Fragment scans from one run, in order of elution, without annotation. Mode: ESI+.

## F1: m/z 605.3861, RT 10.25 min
278.0425 (0.013) 300.9263 (0.012) 339.0267 (0.014) 505.1439 (0.013) 566.2120 (0.016) 605.3865 (1.000)

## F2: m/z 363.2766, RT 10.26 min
59.0499 (0.033) 102.0552 (0.026) 253.0754 (0.038) 266.2477 (0.889) 271.0843 (0.027) 279.0534 (0.077) 297.0648 (0.248) 302.2242 (1.000) 303.2276 (0.100) 336.8033 (0.040)

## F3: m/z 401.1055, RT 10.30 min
66.9884 (0.084) 127.0325 (0.793) 156.0587 (0.086) 168.0767 (1.000) 170.0923 (0.136) 201.0562 (0.242) 202.0645 (0.423) 234.0367 (0.239) 357.1398 (0.174) 401.1040 (0.636)

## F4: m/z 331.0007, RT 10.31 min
98.9845 (0.139) 176.9894 (0.012) 258.8773 (0.019) 268.2633 (0.143) 269.2666 (1.000) 270.2699 (0.108) 302.8665 (0.021)

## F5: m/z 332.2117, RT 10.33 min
98.9845 (0.262) 260.8747 (0.085) 268.2630 (0.117) 269.2664 (0.273) 270.2697 (1.000) 271.2726 (0.098) 286.8536 (0.033) 303.8672 (0.038) 304.8644 (0.098) 332.2123 (0.444)

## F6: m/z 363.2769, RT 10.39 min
67.0568 (0.131) 253.0760 (0.035) 261.9450 (0.073) 266.2477 (0.808) 267.2517 (0.037) 279.0551 (0.037) 297.0640 (0.224) 302.2247 (1.000) 303.2284 (0.089) 336.8033 (0.038)

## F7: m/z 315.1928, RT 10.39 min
238.8680 (0.182) 254.2118 (0.459) 254.2483 (0.462) 256.8787 (1.000) 257.8801 (0.133) 269.2664 (0.316) 282.8580 (0.273) 300.8684 (0.914) 301.0009 (0.096) 301.8705 (0.140)

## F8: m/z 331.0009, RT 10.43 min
98.9845 (0.138) 176.9890 (0.011) 258.8768 (0.024) 268.2632 (0.145) 269.2665 (1.000) 270.2697 (0.107) 302.8667 (0.028)

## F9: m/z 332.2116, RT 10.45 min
98.9845 (0.261) 260.8745 (0.109) 268.2631 (0.130) 269.2665 (0.275) 270.2697 (1.000) 271.2724 (0.097) 286.8544 (0.037) 303.8673 (0.039) 304.8642 (0.114) 332.2121 (0.420)

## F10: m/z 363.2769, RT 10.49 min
253.0755 (0.038) 266.2478 (0.794) 266.2749 (0.036) 267.2513 (0.034) 279.0548 (0.038) 279.9568 (0.037) 297.0639 (0.244) 302.2243 (1.000) 303.2271 (0.072) 336.8026 (0.078)

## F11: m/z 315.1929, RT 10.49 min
238.8683 (0.176) 254.2119 (0.366) 254.2481 (0.365) 256.8788 (1.000) 257.8807 (0.143) 269.2665 (0.222) 282.8578 (0.213) 297.1829 (0.203) 300.8686 (0.902) 301.8702 (0.147)

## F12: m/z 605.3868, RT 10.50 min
66.0913 (0.017) 104.1075 (0.015) 597.4813 (0.019) 605.3870 (1.000)

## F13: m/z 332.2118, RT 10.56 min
98.9846 (0.240) 260.8748 (0.089) 268.2634 (0.118) 269.2668 (0.274) 270.2698 (1.000) 271.2726 (0.103) 304.8645 (0.110) 313.1473 (0.123) 314.1504 (0.054) 332.2123 (0.387)

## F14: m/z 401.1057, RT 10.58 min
66.9878 (0.074) 127.0325 (0.775) 156.0590 (0.091) 168.0766 (1.000) 170.0921 (0.143) 201.0564 (0.302) 202.0643 (0.431) 234.0366 (0.223) 357.1392 (0.167) 401.1043 (0.646)

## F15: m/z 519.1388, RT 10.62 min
73.0474 (0.057) 91.0577 (0.197) 149.0450 (0.178) 167.0553 (0.421) 239.0946 (0.060) 281.0510 (0.125) 299.0614 (1.000) 300.0625 (0.158) 344.9767 (0.282) 359.0278 (0.069)

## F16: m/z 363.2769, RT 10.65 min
261.9464 (0.029) 266.2477 (0.730) 266.2748 (0.034) 267.2519 (0.032) 279.0533 (0.067) 279.9571 (0.036) 297.0639 (0.223) 302.2244 (1.000) 303.2281 (0.092) 336.8032 (0.084)

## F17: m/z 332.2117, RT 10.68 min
98.9846 (0.259) 260.8746 (0.085) 268.2634 (0.111) 269.2667 (0.299) 270.2698 (1.000) 271.2728 (0.110) 303.8674 (0.039) 304.8647 (0.094) 313.1474 (0.072) 332.2124 (0.457)

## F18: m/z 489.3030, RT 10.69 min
59.9765 (0.010) 89.0597 (0.014) 113.8916 (0.009) 191.1211 (0.009) 264.0383 (0.039) 336.8008 (0.010) 362.7809 (0.054) 369.7939 (0.011) 409.2345 (0.010) 489.3001 (1.000)

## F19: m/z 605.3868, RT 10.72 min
116.9544 (0.016) 293.2857 (0.019) 592.8829 (0.019) 605.3873 (1.000)

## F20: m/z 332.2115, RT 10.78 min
98.9845 (0.291) 260.8746 (0.111) 268.2634 (0.105) 269.2667 (0.273) 270.2698 (1.000) 271.2723 (0.103) 286.8535 (0.035) 303.8669 (0.036) 304.8646 (0.110) 332.2123 (0.461)

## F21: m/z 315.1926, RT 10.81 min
176.8681 (0.069) 238.8684 (0.104) 254.2118 (0.390) 254.2482 (0.359) 256.8787 (1.000) 257.8805 (0.133) 269.2664 (0.216) 282.8579 (0.210) 300.8684 (0.875) 301.8696 (0.157)

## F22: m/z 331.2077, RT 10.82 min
98.9845 (0.191) 176.9888 (0.017) 258.8772 (0.032) 268.2633 (0.144) 269.2666 (1.000) 270.2697 (0.151) 284.8560 (0.011) 302.8664 (0.045) 331.2088 (0.295)

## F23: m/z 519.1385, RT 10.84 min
73.0474 (0.104) 91.0579 (0.311) 149.0447 (0.171) 167.0555 (0.498) 239.0949 (0.113) 281.0523 (0.114) 299.0616 (1.000) 300.0631 (0.135) 344.9764 (0.246) 359.0283 (0.166)

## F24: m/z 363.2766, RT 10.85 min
253.0752 (0.028) 265.9953 (0.023) 266.2476 (0.738) 267.2512 (0.035) 279.0551 (0.066) 279.9547 (0.023) 297.0644 (0.220) 302.2242 (1.000) 303.2285 (0.084) 336.8020 (0.083)

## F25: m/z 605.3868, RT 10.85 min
52.8926 (0.020) 54.0063 (0.019) 150.9279 (0.019) 605.3876 (1.000)

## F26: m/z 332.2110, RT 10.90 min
98.9845 (0.284) 259.8782 (0.038) 260.8747 (0.102) 268.2635 (0.125) 269.2667 (0.277) 270.2698 (1.000) 271.2724 (0.109) 303.8674 (0.045) 304.8644 (0.147) 332.2123 (0.479)

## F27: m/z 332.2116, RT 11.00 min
98.9845 (0.233) 259.8777 (0.035) 260.8748 (0.104) 268.2635 (0.111) 269.2668 (0.271) 270.2698 (1.000) 271.2727 (0.099) 303.8679 (0.036) 304.8646 (0.122) 332.2124 (0.422)

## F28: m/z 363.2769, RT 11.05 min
66.9705 (0.105) 261.9458 (0.034) 266.2478 (0.745) 271.0860 (0.056) 279.0543 (0.072) 279.9566 (0.034) 297.0643 (0.216) 302.2243 (1.000) 303.2289 (0.076) 336.8036 (0.067)

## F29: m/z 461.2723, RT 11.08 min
91.0578 (0.020) 189.8379 (0.016) 340.7969 (0.031) 352.7935 (0.016) 359.0279 (0.098) 366.7773 (0.017) 371.2406 (0.025) 381.2015 (0.041) 389.2503 (0.026) 461.2703 (1.000)

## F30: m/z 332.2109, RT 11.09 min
98.9846 (0.226) 259.8780 (0.032) 260.8746 (0.099) 268.2635 (0.122) 269.2666 (0.279) 270.2697 (1.000) 271.2726 (0.094) 303.8671 (0.042) 304.8646 (0.115) 332.2123 (0.410)

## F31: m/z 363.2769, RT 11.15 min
59.0500 (0.035) 253.0756 (0.078) 261.9459 (0.081) 266.2479 (0.823) 267.2521 (0.069) 279.9564 (0.069) 297.0645 (0.255) 302.2242 (1.000) 303.2257 (0.110) 336.8033 (0.065)

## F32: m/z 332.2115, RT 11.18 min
98.9846 (0.261) 260.8749 (0.089) 268.2632 (0.122) 269.2668 (0.269) 270.2698 (1.000) 271.2725 (0.093) 286.8545 (0.027) 303.8674 (0.037) 304.8647 (0.110) 332.2125 (0.424)

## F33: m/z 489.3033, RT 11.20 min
104.1073 (0.045) 111.9396 (0.011) 139.0891 (0.012) 184.0734 (0.114) 264.0406 (0.013) 333.3213 (0.014) 362.7825 (0.055) 489.3053 (1.000)

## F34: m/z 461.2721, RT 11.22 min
89.0601 (0.016) 352.7946 (0.024) 359.0276 (0.106) 366.7755 (0.023) 371.2413 (0.031) 381.1974 (0.092) 388.1213 (0.016) 389.2491 (0.069) 403.2297 (0.022) 461.2699 (1.000)

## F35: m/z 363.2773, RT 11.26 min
81.0704 (0.027) 253.0733 (0.034) 261.9462 (0.028) 266.2477 (0.745) 267.2521 (0.055) 279.0533 (0.058) 297.0647 (0.207) 302.2243 (1.000) 303.2267 (0.060) 336.8028 (0.070)

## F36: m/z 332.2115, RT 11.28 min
98.9846 (0.238) 260.8746 (0.103) 268.2635 (0.109) 269.2667 (0.274) 270.2698 (1.000) 271.2726 (0.101) 286.8532 (0.040) 303.8671 (0.048) 304.8647 (0.129) 332.2124 (0.446)

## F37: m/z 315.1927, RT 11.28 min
238.8679 (0.173) 254.2115 (0.431) 254.2478 (0.392) 256.8788 (1.000) 257.8803 (0.150) 269.2668 (0.245) 282.8578 (0.285) 300.8686 (0.925) 301.0001 (0.087) 301.8699 (0.153)

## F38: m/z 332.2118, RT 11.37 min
98.9845 (0.240) 260.8746 (0.103) 268.2633 (0.116) 269.2666 (0.278) 270.2697 (1.000) 271.2727 (0.095) 286.8539 (0.029) 303.8673 (0.042) 304.8645 (0.108) 332.2122 (0.434)

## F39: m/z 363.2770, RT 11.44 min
59.0499 (0.031) 261.9468 (0.028) 266.2477 (0.666) 267.2508 (0.030) 271.0844 (0.057) 279.9545 (0.031) 297.0647 (0.188) 302.2244 (1.000) 303.2282 (0.040) 336.8021 (0.100)

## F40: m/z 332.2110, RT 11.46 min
98.9846 (0.287) 259.8779 (0.036) 260.8747 (0.113) 268.2632 (0.118) 269.2667 (0.273) 270.2697 (1.000) 271.2724 (0.097) 303.8672 (0.045) 304.8647 (0.141) 332.2123 (0.449)

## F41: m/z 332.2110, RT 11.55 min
98.9846 (0.277) 260.8748 (0.112) 268.2636 (0.129) 269.2668 (0.296) 270.2698 (1.000) 271.2729 (0.096) 286.8535 (0.044) 303.8674 (0.047) 304.8646 (0.152) 332.2125 (0.508)

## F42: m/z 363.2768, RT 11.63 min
57.0707 (0.031) 261.9456 (0.033) 266.2477 (0.625) 267.2523 (0.034) 279.0536 (0.032) 285.9469 (0.025) 297.0647 (0.183) 302.2242 (1.000) 303.2279 (0.092) 336.8038 (0.075)

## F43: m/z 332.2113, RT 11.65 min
98.9845 (0.266) 260.8748 (0.119) 268.2633 (0.112) 269.2665 (0.287) 270.2697 (1.000) 271.2724 (0.101) 286.8542 (0.038) 303.8666 (0.046) 304.8645 (0.138) 332.2122 (0.500)

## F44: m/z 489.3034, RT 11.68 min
93.9990 (0.010) 161.8336 (0.010) 184.0734 (0.017) 184.2393 (0.010) 229.0743 (0.010) 264.0394 (0.017) 324.0569 (0.009) 362.7830 (0.040) 363.6524 (0.011) 489.3050 (1.000)

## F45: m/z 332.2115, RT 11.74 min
98.9845 (0.281) 259.8776 (0.043) 260.8748 (0.127) 268.2633 (0.119) 269.2666 (0.289) 270.2697 (1.000) 271.2728 (0.104) 303.8672 (0.048) 304.8643 (0.152) 332.2123 (0.516)

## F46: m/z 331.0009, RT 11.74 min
98.9845 (0.172) 176.9890 (0.014) 258.8771 (0.030) 268.2632 (0.152) 269.2666 (1.000) 270.2697 (0.109) 284.8573 (0.010) 302.8665 (0.033)

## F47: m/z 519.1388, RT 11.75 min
73.0473 (0.059) 91.0578 (0.246) 149.0444 (0.160) 167.0553 (0.461) 239.0953 (0.102) 281.0510 (0.131) 299.0612 (1.000) 300.0615 (0.047) 344.9759 (0.260) 359.0297 (0.128)

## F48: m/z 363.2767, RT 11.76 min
89.0603 (0.027) 261.9461 (0.073) 266.2478 (0.716) 266.2745 (0.029) 267.2516 (0.036) 279.0547 (0.034) 297.0647 (0.175) 302.2243 (1.000) 303.2281 (0.077) 336.8037 (0.089)

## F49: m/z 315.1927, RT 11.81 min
176.8677 (0.081) 238.8681 (0.157) 254.2118 (0.379) 254.2480 (0.347) 256.8787 (1.000) 257.8802 (0.165) 269.2662 (0.168) 282.8576 (0.244) 300.8685 (0.859) 301.8705 (0.143)

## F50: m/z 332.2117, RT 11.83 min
98.9845 (0.296) 259.8780 (0.040) 260.8746 (0.125) 268.2633 (0.115) 269.2666 (0.296) 270.2697 (1.000) 271.2727 (0.094) 303.8669 (0.049) 304.8645 (0.137) 332.2122 (0.539)

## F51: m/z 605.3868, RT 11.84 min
269.8654 (0.025) 286.8015 (0.021) 520.7322 (0.023) 538.5814 (0.021) 605.3875 (1.000)

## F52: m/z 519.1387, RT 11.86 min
73.0474 (0.060) 91.0578 (0.313) 149.0450 (0.200) 167.0554 (0.422) 239.0947 (0.049) 281.0499 (0.123) 299.0616 (1.000) 300.0625 (0.185) 344.9754 (0.264) 359.0289 (0.117)

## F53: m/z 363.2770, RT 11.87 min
59.0498 (0.029) 253.0742 (0.079) 261.9460 (0.034) 266.2474 (0.664) 267.2507 (0.076) 279.0555 (0.067) 297.0653 (0.189) 302.2242 (1.000) 303.2265 (0.038) 336.8034 (0.096)

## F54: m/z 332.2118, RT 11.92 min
98.9845 (0.283) 260.8746 (0.129) 268.2634 (0.119) 269.2668 (0.291) 270.2698 (1.000) 271.2727 (0.106) 286.8537 (0.052) 303.8669 (0.066) 304.8645 (0.156) 332.2124 (0.566)

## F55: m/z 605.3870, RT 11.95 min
58.0456 (0.018) 122.8927 (0.021) 259.9048 (0.019) 605.3870 (1.000)

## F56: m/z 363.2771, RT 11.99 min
66.9985 (0.078) 67.0024 (0.056) 253.0755 (0.043) 266.2475 (0.704) 271.0860 (0.032) 279.0526 (0.043) 297.0645 (0.225) 302.2241 (1.000) 303.2293 (0.075) 336.8018 (0.082)

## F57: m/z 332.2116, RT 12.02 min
98.9845 (0.312) 260.8746 (0.122) 268.2632 (0.112) 269.2667 (0.287) 270.2697 (1.000) 271.2724 (0.097) 286.8543 (0.043) 303.8674 (0.047) 304.8643 (0.150) 332.2122 (0.561)

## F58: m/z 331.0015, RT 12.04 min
98.9846 (0.209) 176.9895 (0.014) 258.8771 (0.037) 268.2635 (0.158) 269.2668 (1.000) 270.2699 (0.114) 284.8569 (0.013) 302.8673 (0.042)

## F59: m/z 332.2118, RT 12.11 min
98.9846 (0.355) 259.8780 (0.050) 260.8747 (0.114) 268.2633 (0.108) 269.2668 (0.287) 270.2697 (1.000) 271.2725 (0.095) 303.8660 (0.041) 304.8644 (0.153) 332.2125 (0.530)

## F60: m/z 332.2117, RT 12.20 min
98.9846 (0.368) 259.8778 (0.044) 260.8746 (0.126) 268.2634 (0.108) 269.2667 (0.278) 270.2698 (1.000) 271.2727 (0.093) 303.8676 (0.058) 304.8646 (0.157) 332.2123 (0.559)

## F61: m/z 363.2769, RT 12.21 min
98.9850 (0.038) 253.0753 (0.043) 266.2477 (0.740) 270.8782 (0.040) 279.0555 (0.033) 285.9460 (0.036) 297.0648 (0.235) 302.2245 (1.000) 303.2282 (0.047) 336.8029 (0.086)

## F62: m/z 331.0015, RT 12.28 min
98.9846 (0.184) 176.9887 (0.014) 258.8771 (0.036) 268.2633 (0.146) 269.2666 (1.000) 270.2697 (0.108) 284.8562 (0.011) 302.8670 (0.039)

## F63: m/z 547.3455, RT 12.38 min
89.0602 (0.031) 135.0641 (0.015) 143.0785 (0.016) 184.0739 (0.018) 269.2091 (0.016) 331.2011 (0.015) 547.3453 (1.000)

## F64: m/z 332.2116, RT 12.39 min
98.9845 (0.380) 259.8777 (0.059) 260.8748 (0.173) 268.2630 (0.135) 269.2666 (0.290) 270.2697 (1.000) 271.2729 (0.109) 303.8666 (0.066) 304.8643 (0.173) 332.2123 (0.656)

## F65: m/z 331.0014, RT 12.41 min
98.9845 (0.195) 174.9916 (0.010) 176.9889 (0.017) 258.8772 (0.033) 268.2633 (0.142) 269.2666 (1.000) 270.2697 (0.103) 284.8557 (0.012) 302.8670 (0.039)

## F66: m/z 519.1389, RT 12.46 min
73.0473 (0.056) 91.0579 (0.284) 149.0444 (0.065) 167.0555 (0.530) 239.0952 (0.063) 281.0515 (0.127) 299.0615 (1.000) 300.0623 (0.117) 344.9767 (0.259) 359.0280 (0.174)

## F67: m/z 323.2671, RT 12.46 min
59.0499 (0.341) 226.0688 (0.198) 232.8349 (0.162) 246.9099 (0.219) 256.8790 (0.121) 262.2139 (0.979) 269.8926 (0.163) 294.8355 (1.000) 295.8373 (0.138) 298.8715 (0.132)

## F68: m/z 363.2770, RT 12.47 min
66.9967 (0.044) 67.0005 (0.131) 261.9446 (0.044) 266.2477 (0.772) 279.0558 (0.068) 297.0639 (0.192) 302.2244 (1.000) 303.2276 (0.042) 336.8008 (0.135) 349.1696 (0.035)

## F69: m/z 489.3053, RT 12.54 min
89.0605 (0.015) 106.0656 (0.014) 264.0419 (0.016) 362.7860 (0.043) 426.1053 (0.015) 489.3052 (1.000)

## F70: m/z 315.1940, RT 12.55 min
238.8677 (0.148) 254.2119 (0.330) 254.2481 (0.273) 256.8787 (1.000) 257.8802 (0.141) 269.2667 (0.155) 282.8580 (0.221) 300.8686 (0.878) 301.8699 (0.149) 302.8670 (0.070)

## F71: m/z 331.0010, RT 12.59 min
98.9845 (0.181) 176.9890 (0.015) 258.8772 (0.036) 268.2633 (0.145) 269.2666 (1.000) 270.2697 (0.109) 284.8549 (0.012) 302.8662 (0.045)

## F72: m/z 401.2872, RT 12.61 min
127.0326 (0.259) 156.0588 (0.031) 168.0768 (0.321) 170.0923 (0.053) 201.0568 (0.099) 202.0645 (0.165) 234.0369 (0.084) 301.1258 (0.031) 357.1399 (0.135) 401.2873 (1.000)

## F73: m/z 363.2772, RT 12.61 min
59.0499 (0.037) 102.0554 (0.038) 266.2474 (0.738) 272.8734 (0.031) 279.0538 (0.043) 297.0639 (0.175) 302.2243 (1.000) 303.2283 (0.106) 317.1457 (0.030) 336.8024 (0.088)

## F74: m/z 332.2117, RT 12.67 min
98.9845 (0.351) 260.8746 (0.161) 268.2632 (0.133) 269.2667 (0.289) 270.2697 (1.000) 271.2726 (0.092) 286.8535 (0.064) 303.8665 (0.086) 304.8643 (0.206) 332.2123 (0.690)

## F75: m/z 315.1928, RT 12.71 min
176.8677 (0.088) 238.8677 (0.161) 254.2117 (0.327) 254.2479 (0.246) 256.8788 (1.000) 257.8800 (0.137) 269.2670 (0.150) 282.8577 (0.206) 300.8685 (0.801) 301.8697 (0.140)

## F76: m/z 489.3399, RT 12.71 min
67.0011 (0.087) 67.0050 (0.122) 113.1115 (0.019) 139.0764 (0.023) 184.0734 (0.031) 190.7722 (0.025) 264.0384 (0.026) 362.7838 (0.043) 489.3439 (1.000)

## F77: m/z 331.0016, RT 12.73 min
98.9845 (0.227) 176.9892 (0.018) 258.8772 (0.035) 268.2633 (0.149) 269.2667 (1.000) 270.2697 (0.115) 284.8553 (0.012) 302.8669 (0.049)

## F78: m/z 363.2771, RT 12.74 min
266.2478 (0.780) 266.2747 (0.033) 267.2519 (0.036) 279.0552 (0.039) 285.9464 (0.035) 297.0642 (0.169) 302.2246 (1.000) 303.2285 (0.100) 336.8037 (0.109) 348.8531 (0.032)

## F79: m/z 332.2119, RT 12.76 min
98.9845 (0.368) 260.8745 (0.185) 268.2634 (0.115) 269.2667 (0.280) 270.2697 (1.000) 271.2727 (0.090) 286.8526 (0.058) 303.8671 (0.067) 304.8644 (0.209) 332.2123 (0.711)

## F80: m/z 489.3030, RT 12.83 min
58.9058 (0.016) 67.0018 (0.137) 129.9290 (0.016) 264.0399 (0.019) 295.2803 (0.018) 362.7812 (0.069) 418.9957 (0.019) 489.3015 (1.000)

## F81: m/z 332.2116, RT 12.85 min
98.9845 (0.381) 260.8748 (0.176) 268.2632 (0.106) 269.2666 (0.251) 270.2698 (1.000) 271.2721 (0.093) 286.8545 (0.056) 303.8671 (0.067) 304.8644 (0.189) 332.2123 (0.665)

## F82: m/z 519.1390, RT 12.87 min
73.0474 (0.058) 91.0579 (0.271) 149.0449 (0.143) 167.0554 (0.472) 239.0959 (0.123) 281.0511 (0.130) 299.0617 (1.000) 300.0630 (0.128) 344.9765 (0.297) 359.0291 (0.129)

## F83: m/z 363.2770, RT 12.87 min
102.0553 (0.043) 253.0749 (0.036) 266.2476 (0.691) 267.2501 (0.036) 279.0530 (0.038) 279.9567 (0.043) 297.0651 (0.160) 302.2242 (1.000) 303.2288 (0.072) 336.8025 (0.086)

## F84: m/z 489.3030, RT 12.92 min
146.8856 (0.014) 184.0737 (0.014) 248.9113 (0.014) 264.0386 (0.020) 333.0490 (0.015) 336.8018 (0.024) 362.7823 (0.031) 489.3027 (1.000)

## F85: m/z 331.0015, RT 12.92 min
98.9846 (0.192) 176.9890 (0.017) 258.8770 (0.039) 268.2634 (0.146) 269.2667 (1.000) 270.2699 (0.107) 284.8555 (0.013) 302.8663 (0.053)

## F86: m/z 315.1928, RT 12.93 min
176.8678 (0.090) 238.8675 (0.155) 254.2119 (0.390) 254.2482 (0.290) 256.8788 (1.000) 257.8799 (0.119) 269.2667 (0.161) 282.8579 (0.241) 300.8687 (0.924) 301.8699 (0.146)

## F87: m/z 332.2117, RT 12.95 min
98.9845 (0.423) 260.8748 (0.177) 268.2636 (0.121) 269.2666 (0.302) 270.2697 (1.000) 271.2727 (0.100) 286.8537 (0.064) 303.8666 (0.074) 304.8643 (0.240) 332.2123 (0.815)

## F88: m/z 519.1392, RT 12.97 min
91.0577 (0.306) 149.0448 (0.139) 167.0551 (0.403) 223.0633 (0.049) 239.0946 (0.114) 281.0512 (0.144) 299.0613 (1.000) 300.0625 (0.123) 344.9763 (0.271) 359.0284 (0.130)

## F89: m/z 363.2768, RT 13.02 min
57.0706 (0.041) 59.0499 (0.039) 89.0602 (0.032) 266.2476 (0.771) 267.2517 (0.038) 279.0536 (0.074) 297.0642 (0.191) 302.2243 (1.000) 303.2271 (0.039) 336.8022 (0.139)

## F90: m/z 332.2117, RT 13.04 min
98.9846 (0.395) 260.8747 (0.187) 268.2630 (0.115) 269.2668 (0.263) 270.2699 (1.000) 271.2725 (0.095) 286.8541 (0.070) 303.8669 (0.067) 304.8646 (0.221) 332.2124 (0.734)

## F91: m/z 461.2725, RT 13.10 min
67.0014 (0.111) 257.8155 (0.016) 287.1446 (0.018) 352.7960 (0.019) 359.0271 (0.028) 366.7770 (0.021) 371.2406 (0.022) 381.1978 (0.100) 389.2499 (0.063) 461.2698 (1.000)

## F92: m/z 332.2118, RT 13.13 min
98.9846 (0.420) 259.8773 (0.066) 260.8746 (0.196) 268.2636 (0.105) 269.2668 (0.286) 270.2697 (1.000) 271.2727 (0.093) 303.8670 (0.081) 304.8645 (0.247) 332.2124 (0.716)

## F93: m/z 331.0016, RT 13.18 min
98.9845 (0.249) 176.9892 (0.021) 258.8770 (0.041) 268.2632 (0.140) 269.2666 (1.000) 270.2696 (0.100) 284.8560 (0.014) 302.8670 (0.046)

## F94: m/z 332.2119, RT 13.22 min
98.9845 (0.441) 240.2681 (0.062) 260.8747 (0.171) 268.2631 (0.117) 269.2665 (0.268) 270.2697 (1.000) 271.2730 (0.091) 303.8670 (0.063) 304.8644 (0.226) 332.2123 (0.785)

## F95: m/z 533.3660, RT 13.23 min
67.4039 (0.163) 90.7845 (0.025) 129.7037 (0.025) 139.5161 (0.024) 139.7637 (0.024) 176.2651 (0.024) 339.6115 (0.033) 435.2386 (0.031) 487.3272 (0.034) 533.3610 (1.000)

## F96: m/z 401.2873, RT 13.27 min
127.0326 (0.250) 168.0767 (0.334) 170.0923 (0.046) 181.0860 (0.027) 201.0565 (0.081) 202.0644 (0.156) 219.1747 (0.035) 234.0362 (0.062) 357.1399 (0.192) 401.2874 (1.000)

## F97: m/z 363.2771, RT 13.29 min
57.0705 (0.076) 59.0500 (0.043) 89.0602 (0.040) 253.0758 (0.044) 266.2478 (0.708) 279.0548 (0.033) 297.0648 (0.198) 302.2244 (1.000) 303.2281 (0.046) 336.8039 (0.126)

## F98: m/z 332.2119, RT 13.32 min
98.9846 (0.440) 259.8770 (0.073) 260.8748 (0.200) 268.2637 (0.120) 269.2668 (0.290) 270.2698 (1.000) 271.2731 (0.105) 303.8670 (0.098) 304.8644 (0.235) 332.2124 (0.797)

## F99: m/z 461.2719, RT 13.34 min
67.0025 (0.111) 340.7976 (0.029) 355.1823 (0.017) 359.0276 (0.061) 371.2414 (0.020) 381.1974 (0.148) 382.2033 (0.019) 389.2505 (0.018) 438.9829 (0.015) 461.2704 (1.000)

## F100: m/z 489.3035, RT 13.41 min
52.0821 (0.015) 89.0603 (0.019) 91.0578 (0.015) 158.9552 (0.013) 184.0742 (0.021) 264.0421 (0.016) 304.9028 (0.015) 336.8036 (0.016) 362.7847 (0.032) 489.3035 (1.000)

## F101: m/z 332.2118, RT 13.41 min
98.9846 (0.397) 260.8749 (0.218) 268.2635 (0.115) 269.2668 (0.300) 270.2699 (1.000) 271.2728 (0.098) 286.8546 (0.071) 303.8674 (0.090) 304.8645 (0.235) 332.2126 (0.829)

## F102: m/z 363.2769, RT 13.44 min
81.0702 (0.070) 102.0555 (0.032) 261.9453 (0.037) 266.2477 (0.747) 266.2749 (0.040) 267.2504 (0.071) 297.0641 (0.185) 302.2243 (1.000) 303.2293 (0.040) 336.8030 (0.113)

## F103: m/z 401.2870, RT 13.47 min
127.0326 (0.324) 168.0766 (0.363) 170.0923 (0.058) 181.0858 (0.048) 201.0563 (0.105) 202.0645 (0.185) 219.1745 (0.040) 234.0370 (0.084) 357.1396 (0.163) 401.2875 (1.000)

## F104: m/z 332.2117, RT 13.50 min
98.9845 (0.409) 260.8746 (0.205) 268.2630 (0.108) 269.2666 (0.280) 270.2696 (1.000) 271.2727 (0.087) 286.8539 (0.075) 303.8672 (0.076) 304.8643 (0.232) 332.2122 (0.797)

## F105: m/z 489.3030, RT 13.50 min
80.0777 (0.013) 89.0602 (0.017) 168.0526 (0.014) 184.0728 (0.018) 207.9953 (0.013) 264.0408 (0.020) 279.7580 (0.017) 336.8059 (0.015) 362.7848 (0.033) 489.3028 (1.000)

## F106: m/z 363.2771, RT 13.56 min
57.0707 (0.080) 102.0549 (0.039) 253.0765 (0.039) 266.2477 (0.830) 267.2506 (0.080) 272.8746 (0.048) 297.0658 (0.164) 302.2243 (1.000) 303.2269 (0.040) 336.8027 (0.131)

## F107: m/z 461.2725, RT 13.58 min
91.0575 (0.016) 334.7908 (0.013) 352.7978 (0.028) 359.0300 (0.113) 366.7772 (0.021) 371.2425 (0.020) 381.1984 (0.090) 389.2492 (0.029) 390.0753 (0.014) 461.2701 (1.000)

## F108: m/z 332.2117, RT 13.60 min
98.9846 (0.437) 260.8747 (0.200) 268.2631 (0.102) 269.2667 (0.302) 270.2697 (1.000) 271.2724 (0.101) 286.8537 (0.082) 303.8671 (0.089) 304.8643 (0.214) 332.2123 (0.800)

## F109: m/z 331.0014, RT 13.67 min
98.9845 (0.253) 174.9918 (0.012) 176.9889 (0.021) 258.8771 (0.051) 268.2632 (0.137) 269.2665 (1.000) 270.2696 (0.102) 284.8550 (0.014) 302.8670 (0.060)

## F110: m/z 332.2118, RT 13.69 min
91.0545 (0.078) 98.9845 (0.400) 260.8747 (0.213) 268.2632 (0.111) 269.2665 (0.275) 270.2696 (1.000) 271.2722 (0.094) 303.8669 (0.084) 304.8643 (0.257) 332.2121 (0.844)

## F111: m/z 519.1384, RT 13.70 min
91.0579 (0.205) 149.0446 (0.118) 167.0555 (0.385) 184.0735 (0.127) 239.0944 (0.051) 281.0499 (0.108) 299.0612 (1.000) 300.0615 (0.057) 344.9765 (0.214) 359.0289 (0.102)

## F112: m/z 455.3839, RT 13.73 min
59.0499 (0.138) 81.0705 (0.021) 87.0444 (0.016) 101.0598 (0.019) 117.0910 (0.047) 129.0525 (0.172) 222.9376 (0.020) 350.3049 (1.000) 351.3083 (0.138) 360.7848 (0.017)

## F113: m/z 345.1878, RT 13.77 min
59.0610 (0.034) 255.1571 (0.036) 266.2474 (0.081) 273.1663 (0.048) 283.2460 (0.100) 283.2823 (0.035) 284.2582 (0.963) 285.2611 (0.053) 287.1458 (0.056) 345.1881 (1.000)

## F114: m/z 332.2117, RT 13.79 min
98.9846 (0.493) 259.8773 (0.071) 260.8746 (0.206) 268.2637 (0.117) 269.2667 (0.297) 270.2698 (1.000) 271.2729 (0.084) 303.8668 (0.072) 304.8644 (0.260) 332.2124 (0.861)

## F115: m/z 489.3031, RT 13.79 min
167.9800 (0.013) 333.0390 (0.014) 336.8029 (0.020) 362.7815 (0.062) 489.3012 (1.000)

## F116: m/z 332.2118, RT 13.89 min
98.9845 (0.462) 260.8746 (0.200) 268.2635 (0.099) 269.2666 (0.287) 270.2698 (1.000) 271.2726 (0.112) 286.8533 (0.072) 303.8672 (0.079) 304.8646 (0.241) 332.2124 (0.854)

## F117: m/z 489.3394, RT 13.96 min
89.0601 (0.018) 169.0435 (0.016) 184.0733 (0.020) 213.9812 (0.016) 261.7435 (0.017) 336.8043 (0.064) 362.7816 (0.040) 389.3876 (0.016) 472.0565 (0.019) 489.3437 (1.000)

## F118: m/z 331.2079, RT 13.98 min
98.9845 (0.307) 174.9923 (0.017) 176.9889 (0.028) 258.8770 (0.059) 268.2632 (0.151) 269.2665 (1.000) 270.2696 (0.145) 284.8561 (0.022) 302.8664 (0.077) 331.2086 (0.548)

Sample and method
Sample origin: Bathymodiolus childressi
MS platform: Q Exactive
Study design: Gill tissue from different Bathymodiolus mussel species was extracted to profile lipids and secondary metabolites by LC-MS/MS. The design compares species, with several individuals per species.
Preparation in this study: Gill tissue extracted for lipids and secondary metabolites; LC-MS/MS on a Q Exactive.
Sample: material: gill tissue
Study: Bathymodiolus comp
